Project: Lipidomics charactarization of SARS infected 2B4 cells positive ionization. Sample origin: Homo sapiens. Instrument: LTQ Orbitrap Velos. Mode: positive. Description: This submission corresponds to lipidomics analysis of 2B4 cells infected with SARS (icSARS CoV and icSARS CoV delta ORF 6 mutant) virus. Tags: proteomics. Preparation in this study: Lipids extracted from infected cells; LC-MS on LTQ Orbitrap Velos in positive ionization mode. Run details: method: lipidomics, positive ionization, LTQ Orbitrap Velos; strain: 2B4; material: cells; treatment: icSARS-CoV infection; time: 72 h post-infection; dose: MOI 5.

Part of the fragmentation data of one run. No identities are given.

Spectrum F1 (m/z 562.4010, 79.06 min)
255.236: 17%
269.274: 11%
349.431: 12%
399.432: 9%
409.281: 8%
444.520: 11%
502.272: 13%
544.573: 100%
545.463: 24%
553.728: 11%

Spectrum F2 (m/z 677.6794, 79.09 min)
197.199: 27%
239.264: 38%
325.329: 39%
337.389: 57%
375.431: 100%
393.469: 45%
617.572: 31%
621.489: 27%
659.817: 80%
660.644: 58%

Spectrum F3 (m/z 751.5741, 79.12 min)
364.350: 100%
365.301: 30%
387.369: 24%
388.322: 45%
390.339: 29%
391.296: 35%
627.651: 46%
733.139: 29%
733.799: 62%
734.572: 25%

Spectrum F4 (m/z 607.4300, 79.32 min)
248.234: 7%
265.216: 31%
266.216: 15%
267.182: 17%
268.276: 8%
322.359: 5%
495.244: 8%
551.336: 100%
589.575: 16%
598.516: 10%

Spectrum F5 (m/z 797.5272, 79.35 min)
339.308: 5%
441.307: 8%
459.270: 100%
460.251: 7%
523.509: 7%
524.494: 14%
552.485: 5%
663.549: 10%
779.633: 28%
780.657: 5%

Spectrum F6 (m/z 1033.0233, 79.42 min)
773.907: 22%
814.852: 20%
822.414: 19%
874.782: 31%
897.717: 30%
947.746: 21%
948.678: 78%
955.709: 40%
998.002: 27%
1015.169: 100%

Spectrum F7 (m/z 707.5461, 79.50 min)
184.144: 100%
185.049: 16%
561.665: 8%
580.519: 7%
581.470: 14%
583.645: 14%
592.414: 17%
628.601: 7%
689.686: 33%
690.621: 14%

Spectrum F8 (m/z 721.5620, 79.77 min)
184.037: 54%
185.034: 18%
469.325: 9%
595.450: 100%
597.683: 20%
606.447: 59%
661.577: 26%
693.492: 8%
703.881: 31%
704.650: 25%

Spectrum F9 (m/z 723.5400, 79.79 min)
269.886: 5%
364.414: 8%
577.502: 7%
597.488: 6%
599.544: 100%
625.626: 11%
663.728: 6%
664.593: 8%
705.569: 10%
706.636: 17%

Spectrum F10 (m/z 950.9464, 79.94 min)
364.281: 32%
537.480: 44%
564.726: 33%
603.638: 32%
631.739: 47%
663.815: 57%
669.682: 49%
677.717: 65%
691.532: 49%
933.875: 100%

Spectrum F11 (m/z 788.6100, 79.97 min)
184.028: 100%
506.263: 8%
603.641: 58%
606.525: 12%
607.497: 12%
647.658: 20%
729.611: 17%
745.505: 12%
770.717: 19%
771.651: 22%

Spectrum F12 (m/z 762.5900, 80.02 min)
184.024: 100%
185.079: 25%
577.644: 51%
621.692: 4%
744.227: 5%
745.615: 6%

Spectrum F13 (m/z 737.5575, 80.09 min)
184.124: 11%
211.121: 12%
263.240: 100%
475.515: 14%
594.408: 11%
601.509: 15%
613.515: 14%
625.734: 16%
639.646: 11%
719.746: 33%

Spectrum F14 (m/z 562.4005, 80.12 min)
279.244: 17%
281.176: 14%
308.298: 16%
426.807: 25%
461.429: 17%
526.589: 24%
544.422: 100%
545.547: 53%
552.171: 17%
553.775: 25%

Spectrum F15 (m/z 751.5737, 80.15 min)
361.315: 31%
362.314: 27%
364.299: 88%
365.308: 100%
387.250: 54%
390.439: 37%
391.324: 70%
627.715: 36%
708.695: 49%
733.685: 66%

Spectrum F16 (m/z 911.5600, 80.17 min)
283.006: 31%
629.631: 16%
649.638: 5%
650.675: 7%
651.624: 100%
669.643: 5%

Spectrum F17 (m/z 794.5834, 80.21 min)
95.085: 5%
184.073: 100%
198.975: 11%

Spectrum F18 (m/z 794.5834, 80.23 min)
184.010: 29%
459.211: 15%
495.483: 21%
521.438: 48%
523.562: 100%
535.580: 19%
549.588: 46%
551.621: 17%
653.545: 38%
735.617: 20%

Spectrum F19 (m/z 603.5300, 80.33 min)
247.257: 21%
263.198: 13%
265.258: 100%
319.270: 21%
321.270: 27%
341.342: 60%
529.646: 21%
547.499: 11%
585.602: 10%
586.498: 11%

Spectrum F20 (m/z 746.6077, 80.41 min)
184.016: 100%
605.688: 88%
703.590: 17%
728.310: 5%
729.616: 5%
746.610: 15%

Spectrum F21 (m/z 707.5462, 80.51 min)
184.010: 100%
185.059: 21%
580.446: 19%
581.393: 7%
583.854: 4%
592.424: 11%
647.539: 4%
689.764: 15%
699.218: 8%

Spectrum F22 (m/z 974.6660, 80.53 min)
627.799: 45%
638.731: 42%
655.787: 52%
703.907: 100%
806.856: 45%
843.699: 35%
857.752: 49%
898.482: 52%
916.802: 36%
957.139: 63%

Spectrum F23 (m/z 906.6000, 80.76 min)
280.089: 10%
283.208: 10%
287.078: 11%
503.294: 9%
577.647: 8%
605.564: 15%
607.633: 27%
646.611: 35%
821.688: 100%
889.695: 19%

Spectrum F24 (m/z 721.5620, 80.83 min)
183.968: 69%
455.339: 9%
595.434: 100%
597.607: 10%
606.450: 100%
661.548: 28%
696.150: 8%
703.616: 26%
704.638: 13%
710.015: 10%

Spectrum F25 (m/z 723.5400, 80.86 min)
249.194: 15%
360.274: 8%
596.371: 7%
597.449: 22%
599.642: 100%
625.707: 14%
663.686: 10%
664.685: 14%
705.744: 23%
706.607: 17%

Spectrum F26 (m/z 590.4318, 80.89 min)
573.361: 100%
574.414: 4%

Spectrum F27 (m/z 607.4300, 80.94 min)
247.279: 6%
265.240: 23%
266.236: 31%
267.307: 25%
268.257: 10%
495.384: 14%
532.657: 8%
533.652: 6%
551.361: 100%
589.672: 14%

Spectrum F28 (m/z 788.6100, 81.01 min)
184.047: 100%
185.077: 5%
603.675: 37%
647.621: 10%
729.614: 14%
770.671: 7%
771.805: 11%

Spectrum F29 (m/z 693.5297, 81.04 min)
183.894: 74%
291.317: 21%
309.327: 26%
380.271: 17%
409.483: 16%
510.425: 20%
637.551: 25%
657.757: 26%
675.613: 100%
676.510: 22%

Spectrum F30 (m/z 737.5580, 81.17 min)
263.280: 100%
399.280: 14%
475.278: 34%
591.830: 11%
601.647: 32%
613.698: 27%
663.601: 41%
678.648: 19%
695.613: 11%
719.821: 23%
